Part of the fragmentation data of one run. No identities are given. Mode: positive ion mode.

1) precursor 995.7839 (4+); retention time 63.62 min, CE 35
<peaks>
[975.3833,100]
[1069.9031,63]
[937.9758,45]
[1215.4719,39]
[1157.3826,35]
[1130.2402,27]
[770.6310,26]
[1080.7390,24]
[1070.6562,23]
[909.5110,23]
</peaks>

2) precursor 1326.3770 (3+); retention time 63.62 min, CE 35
<peaks>
[1617.0848,100]
[1475.4860,77]
[1369.4227,56]
[1462.2322,45]
[1603.8740,39]
[1356.2407,23]
[1617.8601,20]
[1418.9047,18]
[1405.6508,12]
[1476.3641,10]
</peaks>

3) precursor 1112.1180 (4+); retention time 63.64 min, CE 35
<peaks>
[1518.5044,100]
[704.9169,26]
[1363.8673,20]
[648.2109,17]
[1012.6643,14]
[1408.6366,10]
[1519.3352,7]
[1050.3042,7]
[1486.1533,5]
</peaks>

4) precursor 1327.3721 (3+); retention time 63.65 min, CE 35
<peaks>
[1604.5624,100]
[1356.6396,83]
[1462.5494,72]
[1603.8308,41]
[1406.4447,26]
[1463.3606,20]
[1476.4437,19]
[771.0953,15]
[1617.6111,15]
[1405.6469,13]
</peaks>

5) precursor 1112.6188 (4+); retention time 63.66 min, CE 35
<peaks>
[1518.7097,100]
[705.0322,37]
[1519.4812,36]
[648.4092,18]
[1013.2087,16]
[1012.5774,11]
[1364.5306,9]
[1575.3090,7]
[1408.7223,7]
[1409.7474,6]
</peaks>

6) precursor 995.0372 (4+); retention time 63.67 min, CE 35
<peaks>
[1070.0127,100]
[975.8279,61]
[1157.0807,32]
[1119.2407,30]
[977.2153,25]
[914.5461,25]
[938.0442,23]
[1081.7001,21]
[1130.7418,20]
[1080.9031,20]
</peaks>

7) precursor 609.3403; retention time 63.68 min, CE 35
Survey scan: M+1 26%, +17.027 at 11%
<peaks>
[271.1340,100]
[477.0302,100]
[272.1794,82]
[475.4128,76]
[591.4383,71]
[381.0226,44]
[511.4484,40]
[408.8978,38]
[476.1827,37]
[563.2392,36]
</peaks>

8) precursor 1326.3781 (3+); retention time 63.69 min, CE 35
<peaks>
[1462.9636,100]
[1604.0822,95]
[1356.8972,64]
[1604.8514,59]
[1406.0912,50]
[1462.2040,31]
[1356.1342,30]
[771.0670,19]
[1618.1123,17]
[1036.2839,17]
</peaks>

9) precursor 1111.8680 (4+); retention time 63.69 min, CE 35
<peaks>
[1518.5250,100]
[704.8932,33]
[1012.5638,17]
[648.3569,12]
[1363.7452,10]
[1408.7747,10]
[591.7979,6]
[1519.5684,4]
</peaks>

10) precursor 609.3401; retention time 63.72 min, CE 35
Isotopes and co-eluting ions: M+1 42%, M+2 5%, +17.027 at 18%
<peaks>
[511.4009,100]
[271.2651,82]
[476.9763,68]
[600.3364,45]
[551.3613,43]
[592.1351,40]
[447.1653,36]
[385.2713,32]
[273.1788,31]
[525.3254,29]
</peaks>

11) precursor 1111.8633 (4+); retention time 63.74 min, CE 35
<peaks>
[1518.9169,100]
[1518.2277,42]
[704.8698,30]
[648.3290,21]
[1012.7152,16]
[1363.5990,9]
[1408.8621,9]
[705.4962,7]
[1364.5387,7]
[639.6394,6]
</peaks>

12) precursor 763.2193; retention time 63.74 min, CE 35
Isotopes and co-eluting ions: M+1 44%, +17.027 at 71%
<peaks>
[271.0748,100]
[519.1846,60]
[582.3793,20]
[745.3853,20]
[719.1725,18]
[572.0362,13]
[633.3092,11]
[606.8370,10]
[676.8005,10]
[435.2454,8]
</peaks>

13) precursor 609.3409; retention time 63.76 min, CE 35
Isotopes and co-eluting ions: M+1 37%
<peaks>
[591.1207,100]
[273.2327,70]
[477.0194,55]
[272.1776,49]
[476.1517,48]
[271.0815,43]
[511.3234,40]
[549.5084,34]
[521.5764,29]
[361.1652,28]
</peaks>

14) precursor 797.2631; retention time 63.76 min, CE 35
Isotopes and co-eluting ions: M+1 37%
<peaks>
[271.1331,100]
[665.1174,38]
[647.2326,13]
[519.2025,10]
[313.1511,7]
</peaks>

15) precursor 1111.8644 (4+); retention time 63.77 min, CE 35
<peaks>
[1518.6302,100]
[704.9765,31]
[648.3625,14]
[1519.4779,14]
[1363.9066,12]
[1012.6128,12]
[859.4194,8]
[1408.7311,5]
[1575.2490,4]
</peaks>

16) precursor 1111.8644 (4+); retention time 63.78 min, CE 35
<peaks>
[1518.4274,100]
[648.4979,21]
[704.9188,21]
[1012.5024,11]
[591.3845,9]
[1408.8102,8]
[1363.9384,8]
[1457.1992,7]
[1575.1969,5]
[1005.4530,5]
</peaks>

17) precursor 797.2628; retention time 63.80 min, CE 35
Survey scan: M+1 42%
<peaks>
[271.1516,100]
[665.1074,33]
[647.3586,13]
[313.1042,6]
[519.0867,4]
</peaks>

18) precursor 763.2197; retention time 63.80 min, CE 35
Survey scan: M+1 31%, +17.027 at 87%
<peaks>
[271.0421,100]
[519.1093,53]
[703.9241,41]
[718.6182,36]
[731.3533,27]
[677.2304,24]
[591.7584,18]
[612.3864,17]
[433.1381,14]
[515.3137,13]
</peaks>

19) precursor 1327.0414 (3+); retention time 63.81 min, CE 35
<peaks>
[1604.3418,100]
[1356.2272,72]
[1462.9557,72]
[1356.8960,61]
[1462.2148,59]
[1603.7396,50]
[1405.9016,46]
[1475.9791,34]
[1617.9674,33]
[1369.9788,30]
</peaks>

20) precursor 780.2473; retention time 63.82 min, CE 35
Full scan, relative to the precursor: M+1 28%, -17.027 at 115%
<peaks>
[599.1609,100]
[761.8110,51]
[598.0982,30]
[628.6918,20]
[618.1432,19]
[734.6999,15]
[681.6578,13]
[762.4158,13]
[273.2815,11]
[694.2726,9]
</peaks>

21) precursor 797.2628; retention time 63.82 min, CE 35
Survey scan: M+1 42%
<peaks>
[271.0878,100]
[272.1141,52]
[666.2310,36]
[648.2859,17]
[313.1699,7]
[647.5124,6]
[664.9689,5]
[520.0508,5]
[314.2336,4]
[380.0645,4]
</peaks>

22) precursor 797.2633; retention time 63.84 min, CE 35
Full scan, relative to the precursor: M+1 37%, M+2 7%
<peaks>
[271.1890,100]
[665.2575,34]
[647.2490,13]
[313.1343,8]
</peaks>

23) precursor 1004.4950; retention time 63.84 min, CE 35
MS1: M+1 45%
<peaks>
[986.2517,100]
[968.3213,6]
[308.0519,4]
</peaks>

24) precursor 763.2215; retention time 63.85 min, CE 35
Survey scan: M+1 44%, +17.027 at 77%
<peaks>
[271.1513,100]
[518.9070,33]
[745.2047,29]
[575.2078,15]
[504.3074,15]
[731.2704,14]
[433.1319,13]
[727.2003,12]
[471.1960,12]
[600.6193,11]
</peaks>

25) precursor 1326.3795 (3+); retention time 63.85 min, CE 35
<peaks>
[1604.0656,100]
[1462.6868,75]
[1356.1700,43]
[1405.9955,40]
[1356.8075,31]
[1604.8435,23]
[1617.5315,22]
[771.1031,18]
[1476.3936,16]
[1475.6124,16]
</peaks>

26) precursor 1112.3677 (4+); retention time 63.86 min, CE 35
<peaks>
[1518.5763,100]
[705.1047,33]
[1519.4208,19]
[648.4877,18]
[1408.6832,10]
[1364.3507,9]
[1363.6100,9]
[1013.1934,8]
[695.9501,7]
[1012.5095,7]
</peaks>

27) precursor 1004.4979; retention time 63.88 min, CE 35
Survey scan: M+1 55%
<peaks>
[986.3444,100]
[308.1040,10]
[968.3911,7]
[824.5652,5]
</peaks>

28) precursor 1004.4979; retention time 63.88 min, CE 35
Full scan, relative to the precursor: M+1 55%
<peaks>
[987.4038,100]
[969.4548,12]
[986.6421,9]
[946.5303,6]
[858.4509,4]
</peaks>

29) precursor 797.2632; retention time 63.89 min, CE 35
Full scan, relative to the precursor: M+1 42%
<peaks>
[271.1248,100]
[272.1744,49]
[666.2057,44]
[648.2757,12]
[314.1840,7]
[313.1548,7]
[665.2845,6]
</peaks>

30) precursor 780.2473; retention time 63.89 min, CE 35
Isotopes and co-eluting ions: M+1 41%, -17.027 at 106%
<peaks>
[762.4877,100]
[599.3441,76]
[598.3026,75]
[761.3871,71]
[646.5832,46]
[573.0966,44]
[752.1540,40]
[717.6070,32]
[430.1395,26]
[736.2590,25]
</peaks>

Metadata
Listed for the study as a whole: Petroselinum crispum, blank sample
MS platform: LTQ-FT (Thermo Fisher Scientific)
This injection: treatment: greenhouse grown; organism: Petroselinum crispum; cultivar: Paramount; tissue: shoot
Data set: LC-MS analysis of parsley
Repository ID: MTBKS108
